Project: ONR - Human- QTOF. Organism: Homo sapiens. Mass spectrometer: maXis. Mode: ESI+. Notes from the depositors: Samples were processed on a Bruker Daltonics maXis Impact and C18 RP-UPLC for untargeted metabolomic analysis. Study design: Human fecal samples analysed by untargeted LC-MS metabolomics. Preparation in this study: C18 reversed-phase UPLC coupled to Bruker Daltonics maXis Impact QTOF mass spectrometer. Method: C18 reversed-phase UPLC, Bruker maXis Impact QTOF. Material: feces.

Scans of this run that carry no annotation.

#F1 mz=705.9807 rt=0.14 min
MAJOR (25-100%): 644.0088; 705.9842
MODERATE (5-25%): 602.0195; 645.0113; 646.0044
MINOR (0-5%): 582.0204

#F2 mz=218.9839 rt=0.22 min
MAJOR (25-100%): 148.0623; 160.0619
MODERATE (5-25%): 104.1079; 136.0630; 202.1081; 119.0339; 149.0660; 187.0883; 176.0956; 133.0342

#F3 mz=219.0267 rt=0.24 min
MAJOR (25-100%): 148.0618; 160.0623
MODERATE (5-25%): 202.1086; 119.0349; 136.0613; 149.0659; 161.0647; 186.0775; 162.0773
MINOR (0-5%): 121.0503

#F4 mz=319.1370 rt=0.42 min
MAJOR (25-100%): 319.1367
MODERATE (5-25%): 201.0739
MINOR (0-5%): 171.0622; 132.9586; 317.1147; 97.0294; 125.0218; 201.0468; 170.0827; 209.1191

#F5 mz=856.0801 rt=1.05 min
MAJOR (25-100%): 235.0585; 644.0091
MODERATE (5-25%): 236.0629; 645.0151
MINOR (0-5%): 237.0695; 233.0818

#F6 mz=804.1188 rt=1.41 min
MAJOR (25-100%): 183.0992; 181.0834
MODERATE (5-25%): 644.0116; 182.0864; 184.1017
MINOR (0-5%): 645.0069; 180.0995; 165.0882; 185.1065

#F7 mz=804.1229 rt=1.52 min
MAJOR (25-100%): 183.0993; 181.0854
MODERATE (5-25%): 644.0110; 184.1039
MINOR (0-5%): 182.0866; 645.0173

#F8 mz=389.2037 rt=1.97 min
MAJOR (25-100%): 389.2022
MODERATE (5-25%): 146.0914
MINOR (0-5%): 371.1960; 140.0683; 189.0507

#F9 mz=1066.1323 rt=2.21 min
MAJOR (25-100%): 445.1114; 644.0141; 446.1171
MODERATE (5-25%): 645.0162; 447.1186; 622.0278
MINOR (0-5%): 643.9540; 223.0918; 292.0964

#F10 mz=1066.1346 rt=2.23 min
MAJOR (25-100%): 445.1106; 644.0095; 446.1180
MODERATE (5-25%): 645.0158; 383.1358; 622.0284
MINOR (0-5%): 551.0403

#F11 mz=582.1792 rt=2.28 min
MAJOR (25-100%): 303.0863
MODERATE (5-25%): 304.0912; 151.0394; 467.0888; 183.0016
MINOR (0-5%): 139.0387; 445.1095; 291.0891; 152.0439; 305.0894

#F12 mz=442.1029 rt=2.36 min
MAJOR (25-100%): 139.0397; 347.0430
MODERATE (5-25%): 291.0842; 170.9959; 329.0336; 123.0436; 209.0122; 207.0648; 147.0464; 249.0086

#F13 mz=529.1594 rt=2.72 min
MAJOR (25-100%): 483.1542; 339.1115; 303.0910; 363.1118; 321.1013
MODERATE (5-25%): 340.1149; 484.1549; 345.1024; 381.1231; 501.1692

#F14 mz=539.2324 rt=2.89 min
MAJOR (25-100%): 539.2310
MODERATE (5-25%): 303.0856; 421.1674
MINOR (0-5%): 361.1513; 537.2012; 261.0971; 301.1263; 151.0396; 422.1736; 304.0894

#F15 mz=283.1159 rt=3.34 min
MAJOR (25-100%): 283.1147; 172.0600; 265.1408; 281.1371; 144.0645
MODERATE (5-25%): 177.1383; 126.0541; 266.1433; 111.0806; 154.0486

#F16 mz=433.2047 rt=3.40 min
MAJOR (25-100%): 433.2041
MODERATE (5-25%): 303.0882; 151.0373; 123.0443; 139.0374; 141.0659; 165.0510; 193.0498; 181.0514
MINOR (0-5%): 245.1315

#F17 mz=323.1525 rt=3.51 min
MAJOR (25-100%): 124.0761
MODERATE (5-25%): 321.1818; 181.0489; 136.0764; 321.1309; 138.0910; 137.0600; 305.1380; 123.0798; 181.0992

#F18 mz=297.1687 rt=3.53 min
MAJOR (25-100%): 297.1690; 141.0656
MODERATE (5-25%): 295.1540; 181.0523; 279.1636; 137.0612; 295.1167; 123.0434; 201.0124; 194.1168

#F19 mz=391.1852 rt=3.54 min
MAJOR (25-100%): 391.1869; 273.1244; 151.0406
MODERATE (5-25%): 161.0598; 189.0904; 291.1312; 179.0720; 274.1278; 207.0994; 125.0591

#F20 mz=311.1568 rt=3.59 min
MAJOR (25-100%): 311.1609; 141.0662; 130.0656
MODERATE (5-25%): 188.0707; 234.0920; 107.0501; 293.1521; 206.0961; 151.0402; 146.0603

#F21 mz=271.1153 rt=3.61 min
MAJOR (25-100%): 215.1279
MODERATE (5-25%): 165.0691; 97.1005; 135.0797; 181.0641; 125.0967
MINOR (0-5%): 271.1178; 247.0256; 131.0862; 79.0558

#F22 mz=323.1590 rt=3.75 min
MAJOR (25-100%): 164.0709; 136.0760
MODERATE (5-25%): 124.0757; 182.0816; 165.0744
MINOR (0-5%): 137.0793; 96.0811; 321.1339

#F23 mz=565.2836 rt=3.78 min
MAJOR (25-100%): 565.2829
MODERATE (5-25%): 563.1750; 267.1574; 323.1463; 291.1196; 321.1291
MINOR (0-5%): 182.0819; 181.0500; 307.1548; 337.1236

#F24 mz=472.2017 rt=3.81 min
MAJOR (25-100%): 472.2022; 454.1930
MODERATE (5-25%): 455.1946; 469.2412; 469.2767; 470.2456; 390.2299; 408.2444; 171.0931; 181.0491

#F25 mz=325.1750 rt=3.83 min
MAJOR (25-100%): 136.0760; 126.0913; 137.0601; 182.0812; 323.1449; 164.0714; 83.0859
MODERATE (5-25%): 165.0551; 305.1368; 263.1626

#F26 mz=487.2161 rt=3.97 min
MAJOR (25-100%): 487.2158
MODERATE (5-25%): 267.1566; 485.2720; 335.0982; 181.0485; 164.0706
MINOR (0-5%): 485.2105; 355.1669; 182.0856; 167.0719

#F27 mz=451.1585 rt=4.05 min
MAJOR (25-100%): 451.1578
MINOR (0-5%): 185.0804; 153.0549; 449.2174; 435.2689; 317.0859; 154.0609; 435.2342; 124.0412; 268.0818

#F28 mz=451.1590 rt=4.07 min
MAJOR (25-100%): 451.1586
MODERATE (5-25%): 435.2702; 449.2169
MINOR (0-5%): 435.2401; 167.0711; 137.0599; 153.0544; 317.0878; 141.0557; 185.0832

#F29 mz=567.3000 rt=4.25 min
MAJOR (25-100%): 567.2997
MODERATE (5-25%): 564.2911; 564.7945; 565.2934
MINOR (0-5%): 89.0599; 133.0861; 499.1969; 565.7966; 137.0604; 177.1143

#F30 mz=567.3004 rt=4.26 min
MAJOR (25-100%): 567.2999
MODERATE (5-25%): 564.2906; 564.7928; 565.2924
MINOR (0-5%): 133.0860; 89.0600; 349.1816; 437.2369; 542.2774; 393.2071
